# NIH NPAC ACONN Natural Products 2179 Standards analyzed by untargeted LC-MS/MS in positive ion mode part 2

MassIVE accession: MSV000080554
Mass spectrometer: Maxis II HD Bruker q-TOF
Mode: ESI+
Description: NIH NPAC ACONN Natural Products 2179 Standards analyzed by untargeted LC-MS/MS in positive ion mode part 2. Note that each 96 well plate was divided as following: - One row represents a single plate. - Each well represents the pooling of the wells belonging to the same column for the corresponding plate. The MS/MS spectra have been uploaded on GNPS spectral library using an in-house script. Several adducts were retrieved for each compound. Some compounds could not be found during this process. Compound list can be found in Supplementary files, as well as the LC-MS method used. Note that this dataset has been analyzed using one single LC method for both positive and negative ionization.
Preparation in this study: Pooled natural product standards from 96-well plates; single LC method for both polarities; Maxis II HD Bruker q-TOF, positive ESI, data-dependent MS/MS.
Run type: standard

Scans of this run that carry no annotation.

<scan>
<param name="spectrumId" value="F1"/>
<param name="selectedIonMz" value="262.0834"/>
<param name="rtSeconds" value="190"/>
<mass_to_charge>167.024 79.020 95.010 131.001 152.991 149.013 112.991 116.006 125.012 134.980 147.000 165.008 196.068 86.004 233.154 104.015 146.035 209.019</mass_to_charge>
<intensity>999 792 745 685 657 605 482 386 385 366 312 213 201 201 188 169 163 156</intensity>
</scan>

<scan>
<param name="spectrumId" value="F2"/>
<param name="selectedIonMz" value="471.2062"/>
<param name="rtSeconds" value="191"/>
<mass_to_charge>161.060 425.198 79.020 307.111 305.089 437.212 325.132 119.052 167.021 249.106 149.101 307.163 352.139 209.021 205.154 178.138 426.201 289.124</mass_to_charge>
<intensity>999 544 504 500 399 390 333 295 278 268 239 239 235 230 229 224 219 217</intensity>
</scan>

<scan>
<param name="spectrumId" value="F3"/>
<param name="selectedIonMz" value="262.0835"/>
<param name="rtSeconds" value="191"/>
<mass_to_charge>79.020 149.015 95.010 131.003 152.990 125.012 167.023 86.002 104.016 134.980 116.008 112.992 205.045 193.071 185.987 117.005 187.012 149.095</mass_to_charge>
<intensity>999 597 530 461 416 392 389 318 251 233 195 169 155 148 130 122 121 121</intensity>
</scan>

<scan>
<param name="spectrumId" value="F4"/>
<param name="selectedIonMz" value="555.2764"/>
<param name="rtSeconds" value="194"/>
<mass_to_charge>231.139 323.118 297.137 535.239 553.249 279.127 341.126 277.124 249.149 392.195 295.123 149.060 79.021 185.134 383.125 95.086 232.141 517.234</mass_to_charge>
<intensity>999 596 594 517 380 344 336 312 253 239 223 193 191 190 177 165 154 126</intensity>
</scan>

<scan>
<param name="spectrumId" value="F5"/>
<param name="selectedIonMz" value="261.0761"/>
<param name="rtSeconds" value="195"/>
<mass_to_charge>79.019 152.989 171.002 116.005 134.980 259.104 95.009 100.934 187.031 247.062 104.018 88.939 239.075 141.069 118.949 146.011 179.038 93.071</mass_to_charge>
<intensity>999 469 390 334 272 256 177 166 133 125 121 116 110 104 97 94 94 92</intensity>
</scan>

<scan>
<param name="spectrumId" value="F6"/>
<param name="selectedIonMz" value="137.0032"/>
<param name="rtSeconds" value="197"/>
<mass_to_charge>95.010 86.991 96.000 104.015 86.004 116.006 108.012 102.951 97.007 116.996 125.013 87.990 77.987 135.099 87.928 100.993 78.987 98.014</mass_to_charge>
<intensity>999 883 819 721 412 274 116 95 80 79 78 74 73 54 49 49 48 46</intensity>
</scan>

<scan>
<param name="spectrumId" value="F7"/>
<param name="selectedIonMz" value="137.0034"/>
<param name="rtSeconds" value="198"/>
<mass_to_charge>96.000 95.009 86.993 104.013 86.003 116.006 77.987 97.001 94.984 116.996 80.011 105.017 107.000 74.008 88.865 87.925 99.007 95.066</mass_to_charge>
<intensity>999 963 943 574 345 201 95 89 67 59 54 49 48 40 40 32 29 28</intensity>
</scan>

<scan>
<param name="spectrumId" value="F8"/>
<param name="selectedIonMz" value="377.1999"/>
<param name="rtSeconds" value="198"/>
<mass_to_charge>271.169 317.174 299.160 317.150 318.184 79.018 215.108 145.063 142.076 159.079 197.137 243.100 157.102 154.080 151.073 161.061 146.073 107.058</mass_to_charge>
<intensity>999 828 383 376 343 330 327 309 285 270 255 247 245 234 220 219 206 199</intensity>
</scan>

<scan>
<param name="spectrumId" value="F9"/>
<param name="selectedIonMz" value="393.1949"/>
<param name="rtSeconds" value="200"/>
<mass_to_charge>161.061 259.096 333.168 189.056 287.165 213.091 261.148 187.078 185.097 243.138 147.082 173.100 215.145 128.062 217.092 91.055 143.086 105.068</mass_to_charge>
<intensity>999 887 529 499 489 437 403 275 265 253 249 239 226 225 216 212 207 205</intensity>
</scan>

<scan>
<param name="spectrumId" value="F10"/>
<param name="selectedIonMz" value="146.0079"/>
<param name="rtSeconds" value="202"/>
<mass_to_charge>95.009 86.993 104.014 95.999 90.949 76.996 86.004 125.011 123.993 77.987 118.993 116.908 70.956 71.927 102.952 88.911 85.962 116.997</mass_to_charge>
<intensity>999 562 490 266 155 137 121 93 77 75 73 69 68 67 62 61 58 55</intensity>
</scan>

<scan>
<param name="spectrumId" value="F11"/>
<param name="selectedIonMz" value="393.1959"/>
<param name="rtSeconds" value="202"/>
<mass_to_charge>241.090 259.096 333.170 161.059 157.102 129.071 189.055 207.066 275.029 157.064 315.160 261.144 133.063 115.054 185.098 175.082 393.194 213.090</mass_to_charge>
<intensity>999 889 802 586 548 357 318 312 301 288 277 264 243 236 236 233 232 224</intensity>
</scan>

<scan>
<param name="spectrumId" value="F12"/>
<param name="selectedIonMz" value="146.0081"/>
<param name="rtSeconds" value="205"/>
<mass_to_charge>95.009 86.993 86.003 104.016 95.996 70.955 90.947 134.921 136.922 107.995 108.015 72.936 108.959 76.989 97.985 78.992 116.979 107.955</mass_to_charge>
<intensity>999 711 300 298 158 155 137 125 65 63 61 60 54 54 48 47 46 44</intensity>
</scan>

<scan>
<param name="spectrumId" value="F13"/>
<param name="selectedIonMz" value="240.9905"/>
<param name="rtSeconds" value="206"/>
<mass_to_charge>84.959 162.975 198.997 180.974 184.980 102.967 120.981 134.981 201.004 181.992 213.016 164.967 115.891 140.011 138.993 170.999 157.006</mass_to_charge>
<intensity>999 324 138 131 104 94 82 65 51 47 43 42 34 32 29 29 23</intensity>
</scan>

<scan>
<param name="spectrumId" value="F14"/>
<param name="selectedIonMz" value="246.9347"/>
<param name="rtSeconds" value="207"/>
<mass_to_charge>186.930 159.009 171.905 143.012 187.001 153.894 168.920 143.985 168.992 125.001 90.903 189.913 108.911 204.936 172.908 141.002 92.902 124.075</mass_to_charge>
<intensity>999 765 659 449 339 276 268 263 207 173 153 144 92 78 71 52 44 41</intensity>
</scan>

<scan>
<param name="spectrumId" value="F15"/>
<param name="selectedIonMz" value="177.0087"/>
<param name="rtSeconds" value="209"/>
<mass_to_charge>95.009 104.015 96.009 86.003 116.007 125.012 117.005 105.015 97.001 86.992 126.010 77.987 118.001 76.996 107.002 108.996 91.055 146.009</mass_to_charge>
<intensity>999 541 272 260 185 167 167 124 118 101 95 62 61 53 42 36 34 31</intensity>
</scan>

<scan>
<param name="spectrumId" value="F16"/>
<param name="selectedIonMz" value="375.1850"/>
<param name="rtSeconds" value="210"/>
<mass_to_charge>315.160 269.156 105.068 213.094 161.061 143.087 297.150 316.170 149.060 185.094 155.083 169.065 179.066 329.180 171.081 298.151 166.081 179.086</mass_to_charge>
<intensity>999 572 426 384 366 323 284 241 204 202 182 181 181 177 152 152 145 144</intensity>
</scan>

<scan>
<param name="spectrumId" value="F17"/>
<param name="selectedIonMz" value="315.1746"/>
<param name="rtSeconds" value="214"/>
<mass_to_charge>315.171 227.155 272.155 271.105 215.079 243.106 271.141 183.091 201.067 169.075 183.064 256.077 175.050 76.019 202.071 199.056 228.100 243.074</mass_to_charge>
<intensity>999 676 514 505 290 286 277 276 276 262 252 245 243 234 225 221 221 219</intensity>
</scan>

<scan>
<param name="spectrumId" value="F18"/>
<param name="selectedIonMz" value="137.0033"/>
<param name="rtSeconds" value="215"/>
<mass_to_charge>95.010 86.992 95.999 104.013 86.004 116.006 77.987 77.972 125.011 116.991 97.977 103.008 105.013 108.018 113.018 97.004 114.135 109.007</mass_to_charge>
<intensity>999 839 611 349 311 285 148 89 65 50 46 46 45 44 44 37 36 35</intensity>
</scan>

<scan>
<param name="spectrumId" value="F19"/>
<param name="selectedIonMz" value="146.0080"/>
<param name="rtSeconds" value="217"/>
<mass_to_charge>95.008 134.922 95.998 86.994 116.005 118.906 90.949 108.957 77.987 70.959 136.916 115.012 123.993 86.980 109.988 104.014 102.049 107.994</mass_to_charge>
<intensity>999 316 264 235 235 209 196 185 183 181 173 170 168 155 142 120 119 107</intensity>
</scan>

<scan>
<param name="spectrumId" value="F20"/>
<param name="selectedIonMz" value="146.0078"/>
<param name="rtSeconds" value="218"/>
<mass_to_charge>95.008 86.004 86.994 104.014 134.919 95.999 108.956 77.985 91.949 89.971 136.914 70.955 118.931 108.012 86.974 88.967 95.980 89.007</mass_to_charge>
<intensity>999 328 298 279 209 202 137 129 94 88 79 75 71 62 62 59 58 58</intensity>
</scan>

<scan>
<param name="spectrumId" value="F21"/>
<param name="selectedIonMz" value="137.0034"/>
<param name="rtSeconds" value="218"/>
<mass_to_charge>95.999 95.009 86.993 104.014 86.003 101.997 97.005 77.988 108.008 125.010 74.011 102.952 80.012 78.981 87.994 76.998 99.003 109.990</mass_to_charge>
<intensity>999 845 829 418 326 133 117 105 64 63 60 59 43 43 42 42 40 36</intensity>
</scan>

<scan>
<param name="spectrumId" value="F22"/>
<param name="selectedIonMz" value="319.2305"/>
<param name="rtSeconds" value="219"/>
<mass_to_charge>180.983 84.958 198.997 162.975 283.208 301.215 133.100 134.980 102.969 189.125 120.985 259.002 107.086 95.085 161.132 184.985 85.963 191.182</mass_to_charge>
<intensity>999 731 533 394 198 194 159 156 150 147 132 125 114 113 113 111 104 104</intensity>
</scan>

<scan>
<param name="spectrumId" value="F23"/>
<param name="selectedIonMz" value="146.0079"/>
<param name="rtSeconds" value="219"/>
<mass_to_charge>95.011 104.015 96.001 86.992 72.934 108.011 88.967 116.008 117.973 97.008 116.925 116.909 124.991 100.076 90.942 77.986 125.010 134.919</mass_to_charge>
<intensity>999 415 392 202 116 107 96 84 82 69 64 64 61 56 55 55 54 53</intensity>
</scan>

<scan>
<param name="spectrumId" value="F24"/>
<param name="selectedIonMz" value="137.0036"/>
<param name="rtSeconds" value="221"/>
<mass_to_charge>95.009 95.999 86.993 86.003 104.013 125.011 77.984 76.998 97.003 102.952 100.978 105.015 86.897 116.003 118.947 108.009 95.073 125.982</mass_to_charge>
<intensity>999 916 880 468 267 161 116 97 94 94 84 73 73 58 55 54 51 49</intensity>
</scan>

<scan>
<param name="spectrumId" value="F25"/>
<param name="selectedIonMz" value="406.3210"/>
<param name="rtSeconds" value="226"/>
<mass_to_charge>279.234 297.240 95.086 321.245 109.102 81.069 261.224 107.087 161.134 303.232 93.068 149.133 123.118 147.118 243.214 137.131 121.102 280.241</mass_to_charge>
<intensity>999 834 639 599 437 414 403 376 335 260 248 246 205 177 160 143 138 137</intensity>
</scan>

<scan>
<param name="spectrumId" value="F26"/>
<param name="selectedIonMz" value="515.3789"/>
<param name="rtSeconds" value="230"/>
<mass_to_charge>311.237 451.321 433.312 159.119 173.132 483.347 312.241 452.331 423.329 185.134 109.103 187.150 199.150 119.086 225.166 123.117 161.132 121.102</mass_to_charge>
<intensity>999 725 235 216 210 199 196 184 162 139 116 114 113 112 98 98 96 96</intensity>
</scan>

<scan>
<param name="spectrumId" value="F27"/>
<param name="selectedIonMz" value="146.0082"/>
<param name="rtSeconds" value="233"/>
<mass_to_charge>95.010 86.003 96.002 86.992 76.996 95.053 90.950 104.014 88.964 115.057 116.913 136.914 72.937 126.961 109.956</mass_to_charge>
<intensity>999 639 523 295 286 179 142 137 126 121 110 100 87 84 74</intensity>
</scan>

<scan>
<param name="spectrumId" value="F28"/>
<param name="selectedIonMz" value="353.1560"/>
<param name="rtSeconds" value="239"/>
<mass_to_charge>353.152 121.064 307.142 145.099 233.073 127.030 185.039 283.166 95.086 211.111 109.099 79.019 143.086 155.026 123.115 125.015 107.085 324.117</mass_to_charge>
<intensity>999 216 201 190 167 161 150 150 145 120 111 110 105 103 101 99 96 94</intensity>
</scan>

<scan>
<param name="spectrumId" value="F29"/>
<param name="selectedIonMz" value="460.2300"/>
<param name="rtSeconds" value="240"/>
<mass_to_charge>362.153 402.185 210.033 403.191 211.038 363.155 251.071 404.186 176.072 326.178 123.117 364.152 250.063 109.103 345.126 81.069 253.121 99.080</mass_to_charge>
<intensity>999 991 399 160 141 118 101 98 76 69 65 51 48 46 37 37 34 31</intensity>
</scan>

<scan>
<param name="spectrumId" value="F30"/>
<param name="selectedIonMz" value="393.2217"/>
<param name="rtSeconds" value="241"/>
<mass_to_charge>393.216 347.165 349.156 309.185 363.182 336.151 265.122 187.079 92.057 147.081 348.170 225.102 275.117 322.130 310.187 201.099 245.109 267.180</mass_to_charge>
<intensity>999 353 211 167 153 142 135 102 100 92 80 76 76 75 74 74 68 67</intensity>
</scan>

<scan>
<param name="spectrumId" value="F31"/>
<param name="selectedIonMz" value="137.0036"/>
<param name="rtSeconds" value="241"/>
<mass_to_charge>95.999 95.010 86.994 104.013 78.981 88.095 125.013 77.970 97.006 120.945 77.988 108.010 87.927 88.082 116.007 128.878</mass_to_charge>
<intensity>999 995 548 471 130 119 107 100 98 83 79 79 77 69 62 49</intensity>
</scan>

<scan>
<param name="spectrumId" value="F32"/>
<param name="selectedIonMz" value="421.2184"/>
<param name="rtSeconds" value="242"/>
<mass_to_charge>421.215 318.174 374.164 261.102 321.125 247.088 346.165 304.088 319.179 317.087 262.102 377.151 378.162 275.118 379.208 322.119 210.079 389.182</mass_to_charge>
<intensity>999 347 290 285 223 198 99 94 93 90 84 80 77 74 74 70 63 61</intensity>
</scan>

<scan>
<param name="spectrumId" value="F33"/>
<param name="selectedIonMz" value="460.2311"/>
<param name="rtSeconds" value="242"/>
<mass_to_charge>362.152 402.182 210.033 403.196 211.041 363.159 81.071 443.285 253.066 167.028 252.075 183.088 239.088 153.016 327.118 326.180 202.051 235.054</mass_to_charge>
<intensity>999 998 508 300 197 170 137 135 131 102 92 92 91 84 76 76 74 74</intensity>
</scan>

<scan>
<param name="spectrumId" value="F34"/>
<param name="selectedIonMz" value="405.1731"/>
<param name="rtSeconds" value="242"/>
<mass_to_charge>405.168 327.270 314.156 125.061 172.101 170.157 197.142 318.141 288.129 297.130 95.016 107.047 186.101 258.106 387.138 301.143 198.084 247.057</mass_to_charge>
<intensity>999 170 109 93 83 82 77 74 73 67 66 65 64 60 60 57 53 53</intensity>
</scan>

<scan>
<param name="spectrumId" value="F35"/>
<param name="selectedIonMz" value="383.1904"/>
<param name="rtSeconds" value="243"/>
<mass_to_charge>383.188 311.201 267.139 312.201 268.146 145.070 109.102 159.084 165.077 157.103 195.076 339.115 133.082 313.180 131.092 207.108 204.083 144.063</mass_to_charge>
<intensity>999 210 208 120 73 72 60 51 51 50 47 39 38 38 37 37 37 35</intensity>
</scan>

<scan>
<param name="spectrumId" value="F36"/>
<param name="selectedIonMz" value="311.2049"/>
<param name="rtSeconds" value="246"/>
<mass_to_charge>311.201 210.106 207.118 172.952 253.163 209.096 190.966 250.973 182.078 182.108 105.068 193.125 179.091 206.109 181.101 155.089 195.079 185.099</mass_to_charge>
<intensity>999 295 278 165 128 123 115 107 91 86 85 85 85 82 79 77 77 73</intensity>
</scan>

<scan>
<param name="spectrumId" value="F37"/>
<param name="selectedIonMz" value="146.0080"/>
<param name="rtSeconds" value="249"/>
<mass_to_charge>95.009 86.992 104.014 77.990 85.998 88.983 71.926 74.934 87.994 113.019 90.944 95.991 135.921 88.913 132.927 89.951 118.992</mass_to_charge>
<intensity>999 703 498 412 359 245 225 206 205 204 189 184 158 135 119 112 80</intensity>
</scan>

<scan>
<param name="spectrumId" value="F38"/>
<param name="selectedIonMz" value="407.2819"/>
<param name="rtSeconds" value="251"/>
<mass_to_charge>407.279 216.802 324.142 77.003 79.009 107.086 171.019 291.964 231.050 153.033 184.077 329.217 243.072 179.062 285.129 249.035 203.148 185.022</mass_to_charge>
<intensity>999 98 79 76 68 67 65 64 62 59 56 55 55 54 54 54 51 48</intensity>
</scan>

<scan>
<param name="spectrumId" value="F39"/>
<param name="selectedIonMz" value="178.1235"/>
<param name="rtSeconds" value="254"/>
<mass_to_charge>91.053 178.126 106.012 119.046 104.014 95.011 148.007 146.005 101.001</mass_to_charge>
<intensity>999 568 336 210 181 159 142 132 90</intensity>
</scan>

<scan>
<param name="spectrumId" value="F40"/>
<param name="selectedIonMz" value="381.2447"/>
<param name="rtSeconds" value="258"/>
<mass_to_charge>309.220 381.242 310.223 135.079 163.115 161.093 309.076 107.087 133.099 134.108 83.084 177.121 272.969 117.108 123.085 79.022 228.140 215.021</mass_to_charge>
<intensity>999 425 195 81 41 35 32 29 28 28 27 26 26 25 24 24 24 24</intensity>
</scan>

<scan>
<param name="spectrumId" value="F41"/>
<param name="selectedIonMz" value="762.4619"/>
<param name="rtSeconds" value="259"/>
<mass_to_charge>762.463 526.320 527.320 278.176 219.141 249.150 201.127 318.169 231.138 584.326 279.183 173.135 220.145 100.040 452.317 205.127 187.147 348.180</mass_to_charge>
<intensity>999 774 266 137 124 66 63 49 47 44 38 34 33 32 30 29 29 29</intensity>
</scan>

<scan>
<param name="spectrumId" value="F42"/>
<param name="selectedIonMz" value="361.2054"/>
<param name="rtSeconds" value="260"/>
<mass_to_charge>301.183 255.177 283.167 123.115 159.082 109.100 161.065 256.176 129.079 128.063 211.116 215.109 131.087 227.104 145.066 183.118 133.067 258.164</mass_to_charge>
<intensity>999 797 522 352 271 245 230 197 196 187 174 169 166 157 147 145 136 136</intensity>
</scan>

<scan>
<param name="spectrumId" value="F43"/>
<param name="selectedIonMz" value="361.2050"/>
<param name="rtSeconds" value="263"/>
<mass_to_charge>255.176 301.180 109.102 161.062 159.083 302.185 157.101 211.113 135.044 256.172 143.088 123.116 185.099 155.062 215.103 283.170 171.081 241.154</mass_to_charge>
<intensity>999 727 558 325 287 229 225 225 217 208 180 174 170 148 134 131 124 116</intensity>
</scan>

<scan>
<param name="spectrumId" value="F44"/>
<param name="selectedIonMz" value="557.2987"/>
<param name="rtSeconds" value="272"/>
<mass_to_charge>149.133 461.271 479.278 462.277 175.112 177.131 415.261 237.127 443.258 239.139 463.276 257.159 150.136 107.085 219.118 283.136 480.292 155.085</mass_to_charge>
<intensity>999 701 158 156 106 104 95 82 79 63 62 60 58 56 55 48 48 47</intensity>
</scan>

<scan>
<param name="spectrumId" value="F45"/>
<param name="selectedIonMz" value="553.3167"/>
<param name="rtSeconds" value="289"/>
<mass_to_charge>363.173 251.047 307.110 419.235 475.300 420.238 364.177 308.115 476.303 355.070 147.117 225.036 269.061 252.044 250.921 364.144 167.059 79.022</mass_to_charge>
<intensity>999 971 721 674 330 142 120 86 77 74 51 48 46 43 42 38 37 36</intensity>
</scan>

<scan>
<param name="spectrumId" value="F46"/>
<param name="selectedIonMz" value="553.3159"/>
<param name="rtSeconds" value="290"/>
<mass_to_charge>251.048 363.174 419.235 307.110 475.299 420.238 364.176 225.041 476.298 308.118 252.051 147.117 175.018 269.057 299.059 355.072 111.117 336.234</mass_to_charge>
<intensity>999 927 713 446 419 142 141 129 98 87 82 79 57 49 46 39 32 32</intensity>
</scan>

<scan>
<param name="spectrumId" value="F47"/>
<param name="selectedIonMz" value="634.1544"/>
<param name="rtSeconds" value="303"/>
<mass_to_charge>634.155 226.067 244.903 301.058 358.068 460.952 201.160 80.949 300.864 381.302 319.694 126.970 439.296 268.003 356.068 357.073 264.313 549.859</mass_to_charge>
<intensity>999 19 14 13 13 13 12 10 10 9 9 9 9 8 8 8 8 7</intensity>
</scan>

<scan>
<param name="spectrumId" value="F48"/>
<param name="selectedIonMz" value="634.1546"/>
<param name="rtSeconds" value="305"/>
<mass_to_charge>634.153 93.051 358.059 351.980 283.994 92.977 343.192 181.948 119.978 359.069 291.234 306.275 338.109 109.102 287.009 413.165 82.068 316.187</mass_to_charge>
<intensity>999 56 29 26 24 23 22 21 21 20 20 20 19 19 19 18 18 17</intensity>
</scan>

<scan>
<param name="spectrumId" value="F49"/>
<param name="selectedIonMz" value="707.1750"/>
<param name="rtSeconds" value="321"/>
<mass_to_charge>707.173 301.058 300.067 223.062 91.058 225.047 73.046 358.063 236.148 449.121 359.070 357.062 374.080 373.106 164.093 360.070 264.103 381.299</mass_to_charge>
<intensity>999 18 13 12 11 11 10 10 8 8 8 7 7 6 6 6 6 6</intensity>
</scan>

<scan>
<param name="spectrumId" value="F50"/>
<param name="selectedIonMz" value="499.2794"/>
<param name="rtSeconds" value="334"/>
<mass_to_charge>499.275 82.946 177.987 332.096 419.154 324.897 269.185 312.187 313.126 158.964 296.988 380.079 198.960 294.958 302.822 314.720 97.067 175.139</mass_to_charge>
<intensity>999 39 35 32 32 30 29 29 28 27 26 25 24 24 23 23 22 22</intensity>
</scan>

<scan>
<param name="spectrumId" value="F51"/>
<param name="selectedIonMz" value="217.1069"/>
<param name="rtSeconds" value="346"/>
<mass_to_charge>217.107 80.947 105.050 130.923 112.912 144.925 177.910</mass_to_charge>
<intensity>999 138 124 112 111 88 75</intensity>
</scan>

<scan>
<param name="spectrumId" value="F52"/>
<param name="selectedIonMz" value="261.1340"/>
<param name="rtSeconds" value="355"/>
<mass_to_charge>261.131 194.014 170.998 116.975 120.097 154.950 238.887 132.059 230.867 146.081 200.036 157.969 234.110 189.091 162.978 246.903 155.962 156.962</mass_to_charge>
<intensity>999 147 95 85 76 76 72 68 68 67 62 61 56 53 49 48 47 47</intensity>
</scan>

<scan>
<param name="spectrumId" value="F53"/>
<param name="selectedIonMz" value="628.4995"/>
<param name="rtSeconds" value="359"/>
<mass_to_charge>628.499 282.315 144.065 283.319 368.319 298.310 119.088 322.315 370.331 107.965 610.479 225.041 282.280 169.101 284.332 189.138 352.342 253.152</mass_to_charge>
<intensity>999 558 147 144 120 95 47 46 41 41 39 37 35 33 31 30 27 27</intensity>
</scan>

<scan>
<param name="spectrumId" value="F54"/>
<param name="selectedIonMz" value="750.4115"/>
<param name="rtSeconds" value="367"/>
<mass_to_charge>709.385 710.387 711.384 693.350 694.356 695.354 487.181 387.210 331.147 712.391 709.276 471.147 696.362 489.162 631.441 677.324 333.073 401.189</mass_to_charge>
<intensity>999 363 277 123 51 46 37 27 24 20 19 16 15 15 15 14 14 14</intensity>
</scan>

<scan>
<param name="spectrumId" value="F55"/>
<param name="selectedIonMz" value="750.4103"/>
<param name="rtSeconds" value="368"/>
<mass_to_charge>709.385 710.384 711.387 693.351 487.186 694.355 695.359 712.393 333.066 709.294 269.095 331.149 387.213 709.205 653.337 631.422 147.116 335.058</mass_to_charge>
<intensity>999 355 270 115 44 43 41 40 38 27 27 26 25 17 16 15 13 12</intensity>
</scan>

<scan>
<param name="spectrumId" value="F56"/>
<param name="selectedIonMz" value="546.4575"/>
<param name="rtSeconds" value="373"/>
<mass_to_charge>282.315 322.314 546.456 368.317 298.310 283.316 323.315 266.286 299.314 84.043 178.143 179.142 369.319 370.333 324.320 135.118 304.302 95.088</mass_to_charge>
<intensity>999 767 615 329 308 188 92 79 67 66 66 63 58 56 54 54 47 45</intensity>
</scan>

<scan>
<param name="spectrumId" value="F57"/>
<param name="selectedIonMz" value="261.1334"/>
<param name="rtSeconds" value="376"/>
<mass_to_charge>261.132 170.997 189.007 194.009 116.971 92.944 228.889 104.065 188.946 93.948 147.082 102.946 104.022 169.101 145.104 238.881 148.931 214.980</mass_to_charge>
<intensity>999 135 114 105 103 65 55 50 49 46 44 41 41 39 39 36 35 35</intensity>
</scan>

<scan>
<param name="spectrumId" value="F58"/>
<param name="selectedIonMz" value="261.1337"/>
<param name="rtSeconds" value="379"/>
<mass_to_charge>261.131 161.099 133.063 170.996 233.902 152.987 164.110 107.049 119.088 215.895 130.995 126.934 206.186 124.936 237.996 251.915 79.020 116.960</mass_to_charge>
<intensity>999 108 66 61 61 54 40 39 38 37 35 33 32 31 31 29 28 27</intensity>
</scan>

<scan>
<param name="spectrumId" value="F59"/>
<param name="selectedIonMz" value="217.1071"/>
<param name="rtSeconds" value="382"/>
<mass_to_charge>217.105 80.949 91.056 148.976 109.077 135.041 156.945 148.937</mass_to_charge>
<intensity>999 197 109 109 83 78 66 51</intensity>
</scan>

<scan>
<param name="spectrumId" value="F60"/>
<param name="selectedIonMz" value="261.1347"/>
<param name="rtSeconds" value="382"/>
<mass_to_charge>261.131 170.995 228.897 152.952 105.067 116.974 161.059 117.070 233.865 205.120 246.916 122.061 133.073 177.096 164.942 102.915 119.088 182.947</mass_to_charge>
<intensity>999 179 94 62 59 53 49 41 38 38 37 36 36 35 35 34 33 33</intensity>
</scan>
